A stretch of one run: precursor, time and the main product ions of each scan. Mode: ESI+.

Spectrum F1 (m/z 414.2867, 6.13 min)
87.053 / 100, 133.062 / 61, 211.201 / 52, 113.068 / 50, 124.036 / 49, 170.041 / 41, 141.063 / 34, 149.057 / 33, 187.067 / 24, 228.227 / 23, 109.097 / 21, 351.257 / 20, 395.285 / 20, 95.082 / 20, 137.128 / 19, 105.033 / 18, 396.285 / 18, 173.129 / 17, 123.113 / 17, 81.068 / 17, 143.078 / 14, 212.202 / 13, 145.099 / 13, 145.057 / 12, 159.114 / 12, 169.058 / 12, 213.156 / 12, 193.191 / 11

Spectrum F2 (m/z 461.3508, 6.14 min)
165.087 / 100, 177.086 / 15, 205.117 / 14, 191.102 / 14, 166.089 / 11, 149.092 / 10, 443.339 / 9, 459.318 / 7, 163.108 / 7, 109.098 / 7, 95.083 / 7, 203.102 / 6, 123.113 / 6, 137.093 / 5, 219.132 / 5, 387.144 / 5, 175.108 / 5, 187.106 / 4, 189.122 / 4, 425.331 / 3, 415.308 / 3, 137.129 / 3, 331.087 / 3, 177.123 / 3, 459.269 / 3, 444.345 / 3, 149.056 / 3, 201.122 / 3

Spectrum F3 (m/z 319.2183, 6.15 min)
149.055 / 100, 150.059 / 82, 105.031 / 70, 151.062 / 61, 106.034 / 32, 143.083 / 22, 95.082 / 19, 93.068 / 19, 133.097 / 17, 105.069 / 17, 119.082 / 17, 129.067 / 16, 107.036 / 16, 107.083 / 15, 147.113 / 13, 131.080 / 13, 157.095 / 12, 169.097 / 12, 125.093 / 12, 145.097 / 12, 215.018 / 12, 121.099 / 12, 117.067 / 11, 91.052 / 11, 109.097 / 11, 159.114 / 10, 81.068 / 10, 79.051 / 9

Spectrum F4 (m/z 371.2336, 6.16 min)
149.055 / 100, 125.092 / 46, 105.031 / 35, 245.066 / 34, 85.026 / 34, 97.099 / 33, 83.083 / 22, 263.074 / 20, 310.265 / 18, 100.073 / 18, 107.082 / 17, 109.098 / 17, 189.105 / 16, 371.238 / 14, 369.247 / 11, 215.017 / 11, 171.098 / 11, 197.007 / 10, 131.085 / 10, 83.049 / 9, 121.099 / 9, 227.122 / 9, 135.112 / 8, 153.085 / 8, 369.282 / 8, 319.099 / 8, 369.343 / 8, 127.108 / 7

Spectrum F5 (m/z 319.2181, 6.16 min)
149.056 / 100, 150.059 / 95, 105.031 / 53, 151.061 / 48, 106.034 / 29, 105.067 / 23, 117.067 / 22, 215.016 / 22, 119.081 / 22, 91.053 / 21, 131.083 / 20, 143.081 / 19, 161.094 / 18, 107.038 / 18, 171.113 / 16, 81.068 / 16, 135.114 / 15, 93.067 / 15, 197.005 / 14, 107.082 / 14, 109.099 / 13, 133.098 / 13, 161.130 / 13, 129.066 / 12, 185.128 / 12, 121.061 / 12, 157.097 / 11, 175.143 / 11

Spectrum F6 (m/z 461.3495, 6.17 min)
165.087 / 100, 459.314 / 17, 149.092 / 16, 205.118 / 14, 166.088 / 13, 177.086 / 12, 191.102 / 8, 149.056 / 8, 109.099 / 7, 163.107 / 7, 145.099 / 7, 443.342 / 6, 331.078 / 6, 387.146 / 6, 163.071 / 6, 105.030 / 6, 389.158 / 5, 215.017 / 5, 95.086 / 5, 405.157 / 5, 123.113 / 5, 219.133 / 5, 120.077 / 5, 147.112 / 5, 315.089 / 4, 107.082 / 4, 135.113 / 4, 195.056 / 4

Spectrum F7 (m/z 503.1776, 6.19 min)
149.056 / 100, 105.030 / 13, 150.059 / 10, 193.081 / 4, 99.041 / 3, 337.119 / 2

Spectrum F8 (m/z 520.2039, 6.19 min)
149.056 / 100, 184.068 / 13, 105.031 / 11, 150.059 / 9, 193.081 / 8, 337.118 / 4, 99.041 / 2

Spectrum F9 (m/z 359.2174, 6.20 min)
188.066 / 100, 159.088 / 38, 146.056 / 32, 105.031 / 13, 163.072 / 13, 357.251 / 8, 189.069 / 8, 149.056 / 7, 130.061 / 6, 132.078 / 6, 205.093 / 6, 170.056 / 6, 133.095 / 5, 157.097 / 4, 147.059 / 4, 144.079 / 4, 119.083 / 4, 131.081 / 3, 121.062 / 3, 93.067 / 3, 164.075 / 3, 117.066 / 3, 141.066 / 3, 142.062 / 3, 105.068 / 3, 171.111 / 3, 178.995 / 2, 145.097 / 2

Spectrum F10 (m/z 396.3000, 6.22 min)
396.300 / 100, 85.026 / 96, 144.098 / 21, 95.083 / 7, 217.190 / 6, 109.098 / 5, 133.098 / 5, 147.112 / 5, 121.098 / 4, 86.029 / 4, 135.113 / 4, 123.114 / 3, 235.197 / 3, 137.093 / 3, 81.067 / 3, 151.108 / 3, 337.229 / 3, 119.082 / 3, 161.126 / 3, 137.128 / 3, 157.045 / 2, 107.082 / 2, 97.099 / 2, 267.152 / 2, 83.082 / 2, 69.068 / 2

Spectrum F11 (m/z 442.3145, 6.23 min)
180.060 / 100, 155.077 / 72, 198.070 / 52, 280.219 / 49, 118.083 / 39, 152.068 / 36, 87.052 / 35, 169.093 / 34, 101.057 / 32, 215.095 / 32, 100.073 / 29, 162.109 / 28, 391.226 / 23, 407.279 / 23, 373.218 / 19, 105.031 / 16, 181.066 / 16, 281.224 / 14, 440.330 / 14, 149.054 / 14, 197.087 / 13, 228.225 / 13, 124.036 / 13, 120.078 / 12, 173.085 / 12, 70.026 / 11, 180.986 / 11, 211.201 / 11

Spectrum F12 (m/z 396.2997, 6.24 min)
85.026 / 100, 396.299 / 90, 144.098 / 20, 95.083 / 9, 133.097 / 7, 81.067 / 6, 109.097 / 5, 217.189 / 5, 86.030 / 5, 147.114 / 4, 123.114 / 3, 235.199 / 3, 121.097 / 3, 119.082 / 3, 105.066 / 3, 161.128 / 3, 137.091 / 3, 135.113 / 3, 83.083 / 3, 97.097 / 2, 137.129 / 2, 107.083 / 2, 175.143 / 2, 151.107 / 2, 129.074 / 2, 93.068 / 2

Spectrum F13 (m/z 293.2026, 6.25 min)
293.203 / 100, 151.108 / 82, 95.047 / 21, 165.123 / 12, 91.052 / 8, 152.112 / 7, 95.082 / 6, 105.067 / 6, 121.061 / 6, 163.106 / 5, 109.063 / 4, 131.081 / 4, 93.068 / 4, 149.092 / 4, 81.067 / 4, 107.083 / 4, 81.031 / 4, 223.127 / 3, 275.193 / 3, 121.096 / 3, 145.096 / 3, 133.096 / 3, 137.091 / 3, 147.079 / 3, 107.046 / 2, 109.098 / 2, 123.076 / 2, 105.032 / 2

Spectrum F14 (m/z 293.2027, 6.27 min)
151.107 / 100, 293.203 / 58, 95.046 / 20, 152.110 / 10, 165.122 / 8, 81.031 / 7, 81.067 / 6, 149.091 / 5, 105.066 / 5, 95.083 / 5, 215.018 / 5, 121.062 / 4, 109.061 / 4, 91.052 / 4, 107.045 / 4, 177.121 / 4, 145.097 / 3, 133.096 / 3, 107.083 / 3, 119.082 / 3, 131.081 / 3, 159.115 / 3, 123.076 / 3, 121.097 / 3, 79.053 / 3, 163.104 / 2

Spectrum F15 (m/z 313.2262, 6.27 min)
149.055 / 100, 105.030 / 35, 313.226 / 10, 150.059 / 5, 293.202 / 4

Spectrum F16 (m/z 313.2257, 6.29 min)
149.055 / 100, 105.030 / 38, 313.225 / 15, 293.203 / 7, 150.058 / 6

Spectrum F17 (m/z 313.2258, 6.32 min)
149.055 / 100, 105.030 / 39, 313.225 / 16, 150.058 / 6, 293.202 / 5

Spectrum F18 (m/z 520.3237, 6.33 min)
184.068 / 100, 104.104 / 25, 520.324 / 22, 163.071 / 8, 185.071 / 7, 124.995 / 7, 86.094 / 5, 502.313 / 5, 261.103 / 4, 105.031 / 3, 337.264 / 3, 409.115 / 3, 305.090 / 3, 258.101 / 2

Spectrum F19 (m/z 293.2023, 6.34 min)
293.203 / 100, 165.123 / 14, 249.177 / 13, 95.083 / 13, 215.013 / 12, 151.107 / 10, 95.046 / 9, 248.193 / 8, 131.081 / 7, 93.069 / 6, 105.067 / 6, 177.120 / 6, 159.114 / 6, 197.003 / 6, 135.080 / 5, 91.051 / 5, 121.097 / 5, 164.116 / 5, 121.059 / 5, 107.082 / 5, 79.051 / 5, 109.060 / 5, 147.112 / 5, 123.075 / 5, 291.192 / 4, 119.083 / 4, 179.135 / 4, 105.033 / 4

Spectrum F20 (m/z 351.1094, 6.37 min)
351.109 / 100, 331.251 / 11, 303.262 / 10, 133.081 / 8, 149.056 / 7, 89.056 / 7, 107.082 / 7, 191.138 / 6, 195.117 / 6, 95.083 / 5, 136.083 / 5, 85.097 / 4, 121.097 / 4, 109.063 / 4, 215.016 / 4, 173.129 / 4, 349.182 / 4, 119.039 / 4, 161.089 / 4, 163.106 / 4, 91.053 / 3, 151.105 / 3, 105.029 / 3, 119.081 / 3, 77.036 / 3, 109.099 / 3, 117.067 / 3, 149.093 / 3

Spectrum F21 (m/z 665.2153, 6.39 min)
351.109 / 100, 337.094 / 73, 352.112 / 20, 338.098 / 13, 663.410 / 6, 353.117 / 3

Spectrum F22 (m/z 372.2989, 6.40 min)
85.026 / 100, 372.299 / 62, 313.228 / 18, 144.097 / 13, 211.200 / 7, 149.055 / 4, 86.030 / 4, 314.233 / 3, 95.082 / 2

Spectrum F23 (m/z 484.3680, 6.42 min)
133.082 / 100, 89.056 / 71, 177.105 / 58, 149.056 / 47, 419.306 / 36, 429.284 / 32, 447.296 / 26, 401.293 / 24, 167.066 / 23, 327.195 / 21, 85.099 / 21, 141.160 / 20, 465.306 / 18, 229.211 / 16, 461.168 / 14, 105.064 / 14, 105.033 / 13, 239.139 / 13, 135.076 / 12, 482.305 / 12, 430.294 / 12, 448.296 / 11, 185.131 / 11, 466.309 / 11, 95.083 / 10, 283.165 / 10, 305.235 / 10, 151.105 / 10

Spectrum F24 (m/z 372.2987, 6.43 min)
85.026 / 100, 372.299 / 52, 313.227 / 15, 144.098 / 14, 149.055 / 11, 86.028 / 6, 211.197 / 4, 105.031 / 3

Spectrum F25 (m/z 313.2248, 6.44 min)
149.055 / 100, 105.030 / 38, 313.225 / 11, 150.058 / 5

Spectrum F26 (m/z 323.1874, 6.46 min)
136.995 / 100, 155.006 / 14, 109.001 / 13, 211.066 / 4, 137.999 / 3

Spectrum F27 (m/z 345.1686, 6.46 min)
345.169 / 100, 105.030 / 73, 163.070 / 58, 289.108 / 46, 215.037 / 12, 233.047 / 11, 131.081 / 8, 106.033 / 7, 145.097 / 7, 290.115 / 6, 105.067 / 5, 159.113 / 5, 133.096 / 5, 117.066 / 5, 95.083 / 5, 143.082 / 5, 343.229 / 5, 164.074 / 5, 119.082 / 5, 147.077 / 5, 183.113 / 4, 155.083 / 4, 93.068 / 4, 91.050 / 4, 157.097 / 4, 129.065 / 4, 147.112 / 4, 149.053 / 3

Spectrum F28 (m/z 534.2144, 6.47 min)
149.055 / 100, 105.030 / 11, 150.058 / 9, 193.079 / 9, 531.348 / 4, 351.132 / 4, 113.055 / 4

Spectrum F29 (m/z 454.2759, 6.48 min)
313.263 / 100, 314.265 / 22, 282.269 / 19, 313.219 / 5, 155.005 / 5, 315.271 / 5, 123.113 / 4, 239.230 / 4, 173.016 / 4, 283.270 / 4, 451.234 / 3, 71.083 / 3, 184.067 / 3, 133.096 / 3, 105.065 / 2, 95.082 / 2, 159.110 / 2, 149.093 / 2, 149.127 / 2, 83.084 / 2, 85.098 / 2

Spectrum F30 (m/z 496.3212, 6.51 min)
184.067 / 100, 104.103 / 25, 496.321 / 18, 124.995 / 7, 185.070 / 7, 86.093 / 5, 313.262 / 5, 478.312 / 4, 258.101 / 3

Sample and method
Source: Homo sapiens
Instrument: maXis
Preparation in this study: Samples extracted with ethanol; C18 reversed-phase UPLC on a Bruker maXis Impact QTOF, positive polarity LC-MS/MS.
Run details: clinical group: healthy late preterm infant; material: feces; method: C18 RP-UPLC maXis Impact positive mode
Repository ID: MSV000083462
